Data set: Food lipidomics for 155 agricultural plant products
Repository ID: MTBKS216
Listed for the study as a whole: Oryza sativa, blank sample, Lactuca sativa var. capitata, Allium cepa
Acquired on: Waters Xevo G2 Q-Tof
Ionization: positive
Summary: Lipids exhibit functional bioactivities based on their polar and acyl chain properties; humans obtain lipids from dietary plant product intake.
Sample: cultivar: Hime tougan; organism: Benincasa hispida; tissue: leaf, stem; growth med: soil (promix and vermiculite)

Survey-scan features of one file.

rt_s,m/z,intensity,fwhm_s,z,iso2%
388,781.569,5.4e2,14,-,-
388,846.708,1.2e3,8,-,-
388,714.500,9.0e2,13,-,-
388,461.380,6.5e2,16,-,-
388,190.958,5.9e2,19,-,-
388,713.493,5.7e2,12,-,-
389,569.571,5.3e2,4,-,-
390,581.433,1.2e3,11,1,-
390,188.959,8.8e2,44,-,-
391,868.675,1.5e3,5,-,-
391,685.615,9.7e2,5,-,-
391,392.282,6.0e2,11,-,-
391,597.439,4.5e2,8,-,-
391,909.526,3.8e2,7,-,-
391,863.675,3.1e2,6,-,-
392,784.655,1.4e3,7,-,-
392,183.142,3.4e2,7,-,-
393,652.656,1.0e3,5,-,-
393,905.765,7.8e2,8,-,-
393,780.632,7.6e2,8,-,-
393,1438.006,7.2e2,5,-,-
393,551.430,6.2e2,7,-,-
393,427.378,5.2e2,14,-,-
393,905.526,4.1e2,6,-,-
393,912.762,4.0e2,6,-,-
395,149.024,1.0e3,18,-,-
395,765.608,8.5e2,6,1,-
395,1467.926,8.1e2,7,-,-
395,907.507,5.4e2,12,-,-
395,884.707,4.3e2,5,-,-
395,125.107,4.2e2,21,-,-
395,301.218,4.1e2,9,-,-
395,896.694,3.7e2,6,1,-
396,207.162,8.3e2,4,-,-
396,536.428,6.7e2,3,-,-
396,892.553,3.8e2,8,-,-
396,1055.758,3.7e2,9,-,-
396,983.795,3.3e2,9,-,-
397,872.725,1.1e3,5,-,-
397,825.679,3.7e2,10,-,-
397,1024.836,3.4e2,5,-,-
397,908.746,3.2e2,10,-,-
397,885.745,4.9e2,8,-,-
397,1077.856,4.6e2,6,-,-
397,1437.951,3.5e2,8,-,-
397,1001.831,3.5e2,6,-,-
397,199.164,3.2e2,9,-,-
398,714.514,7.1e2,8,-,-
398,1468.913,5.1e2,8,-,-
398,983.783,4.9e2,5,-,-
398,575.509,3.9e2,4,-,-
398,823.663,3.8e2,9,-,-
398,705.688,3.1e2,4,-,-
398,865.683,6.4e2,7,-,-
398,726.694,6.2e2,4,1,-
398,1006.810,5.8e2,6,-,-
398,535.502,5.2e2,3,-,-
398,716.514,4.9e2,4,-,-
398,710.479,4.5e2,10,-,-
398,863.740,4.4e2,6,-,-
398,137.111,3.4e2,8,-,-
399,874.584,9.9e2,1,-,-
399,1077.832,8.2e2,5,1,-
399,581.469,6.1e2,3,-,-
399,301.209,5.8e2,4,-,-
399,1436.953,4.9e2,8,-,-
399,888.759,4.7e2,6,-,-
399,596.583,4.3e2,8,-,-
399,778.526,4.1e2,10,-,-
399,1445.945,1.1e3,9,1,-
399,824.685,8.4e2,4,-,-
399,623.597,7.2e2,6,-,-
399,863.756,4.0e2,4,-,-
399,858.691,3.8e2,6,-,-
400,740.713,8.9e2,9,-,-
400,783.564,6.0e2,9,-,-
400,784.627,5.1e2,3,-,-
400,900.651,5.0e2,4,-,-
400,902.788,4.4e2,4,1,-
400,764.720,4.3e2,4,-,-
400,982.801,4.0e2,3,-,-
400,139.124,3.9e2,6,-,-
400,874.736,3.9e2,5,-,-
400,151.124,3.3e2,14,-,-
400,1076.833,1.5e3,3,-,-
400,1032.828,6.1e2,2,1,-
400,726.675,5.5e2,4,-,-
400,129.101,4.2e2,5,-,-
400,338.343,4.2e2,6,-,-
401,780.553,1.2e3,11,1,-
401,870.619,8.8e2,4,-,-
401,569.435,4.9e2,3,-,-
401,1469.927,3.7e2,6,-,-
401,893.529,1.7e3,3,-,-
401,782.562,1.2e3,47,-,-
401,759.575,9.6e2,6,-,-
401,787.595,4.9e2,6,-,-
401,868.699,4.7e2,2,-,-
401,581.474,4.6e2,2,-,-
401,682.653,4.2e2,2,-,-
401,705.675,3.3e2,3,-,-
402,712.484,1.1e3,3,-,-
402,708.685,1.0e3,4,1,-
402,761.592,4.7e2,6,-,-
402,785.574,7.9e2,3,-,-
402,1027.817,6.7e2,4,-,-
402,1026.810,6.3e2,3,-,-
402,519.554,3.9e2,3,-,-
402,171.138,3.3e2,5,-,-
402,167.038,3.2e2,4,-,-
402,711.484,3.1e2,2,-,-
402,871.716,5.6e2,3,-,-
402,873.716,4.9e2,3,-,-
402,279.158,4.6e2,3,-,-
403,552.425,1.5e3,9,-,-
403,170.127,9.8e2,4,-,-
403,1446.968,6.0e2,3,-,-
403,1103.812,5.7e2,3,-,-
403,784.588,5.4e2,4,-,-
403,581.461,4.8e2,4,-,-
403,928.777,3.5e2,4,-,-
403,948.790,8.2e2,4,-,-
403,759.566,7.5e2,3,-,-
403,781.536,7.1e2,5,-,-
403,171.150,7.0e2,63,-,-
403,930.609,6.5e2,2,-,-
403,715.506,3.1e2,5,-,-
404,892.533,8.3e2,5,-,-
404,1468.935,4.9e2,4,-,-
404,1466.976,4.3e2,10,-,-
404,537.566,3.3e2,3,-,-
404,1102.827,6.0e2,2,-,-
404,537.554,4.0e2,3,-,-
404,749.635,3.4e2,3,-,-
404,929.782,3.4e2,3,-,-
404,338.336,3.2e2,4,-,-
404,207.158,5.1e2,3,-,-
404,716.503,3.9e2,3,-,-
404,1086.860,3.5e2,4,-,-
405,908.518,5.2e2,3,-,-
405,896.714,3.8e2,8,-,-
405,904.677,3.1e2,3,-,-
405,714.506,9.2e2,4,-,-
405,1467.955,6.8e2,1,-,-
405,826.647,4.5e2,2,-,-
405,1436.957,4.3e2,2,-,-
405,856.691,4.1e2,5,-,-
405,535.505,4.1e2,5,-,-
405,1061.818,3.2e2,4,-,-
406,149.025,8.4e2,6,-,-
406,895.537,8.1e2,11,-,-
406,114.093,8.0e2,2,-,-
406,111.095,6.5e2,2,-,-
406,1460.959,6.4e2,6,1,-
406,1101.866,6.4e2,3,-,-
406,1100.836,5.6e2,2,-,-
406,778.531,3.7e2,3,-,-
406,930.631,3.7e2,2,-,-
406,785.586,3.3e2,6,-,-
406,717.664,1.5e3,2,-,-
406,850.601,1.4e3,2,1,-
406,720.644,1.3e3,4,-,-
406,756.549,1.2e3,7,-,-
406,850.616,8.9e2,4,1,40
406,721.656,7.7e2,6,-,-
406,536.438,7.4e2,2,-,-
406,1445.941,6.5e2,4,-,-
406,696.683,4.5e2,2,-,-
406,129.102,4.1e2,3,-,-
406,922.767,3.6e2,3,-,-
406,681.667,3.5e2,2,-,-
406,701.636,1.1e3,4,-,-
406,128.108,9.7e2,16,-,-
406,898.726,7.4e2,1,1,-
406,1468.954,7.3e2,1,-,-
406,1100.872,6.4e2,4,-,-
406,781.555,6.3e2,5,-,-
406,874.567,5.6e2,6,-,-
406,713.491,5.0e2,4,-,-
406,155.119,4.9e2,2,-,-
406,691.516,4.8e2,9,-,-
407,714.497,7.2e2,5,-,-
407,885.723,4.0e2,3,-,-
407,142.120,3.7e2,2,-,-
407,597.488,3.4e2,2,-,-
407,537.444,3.1e2,4,-,-
407,188.951,6.4e2,3,-,-
407,907.517,6.2e2,3,-,-
407,114.091,6.0e2,2,-,-
407,695.460,3.8e2,7,-,-
407,1421.961,3.5e2,6,-,-
407,700.642,1.8e3,5,-,-
407,1469.935,4.7e2,7,1,-
408,873.584,1.8e3,15,-,-
408,535.428,1.4e3,4,-,-
408,750.630,1.0e3,9,-,-
408,1447.951,1.0e3,2,1,-
408,551.418,7.7e2,3,-,-
408,392.283,5.9e2,5,-,-
408,199.169,4.6e2,5,-,-
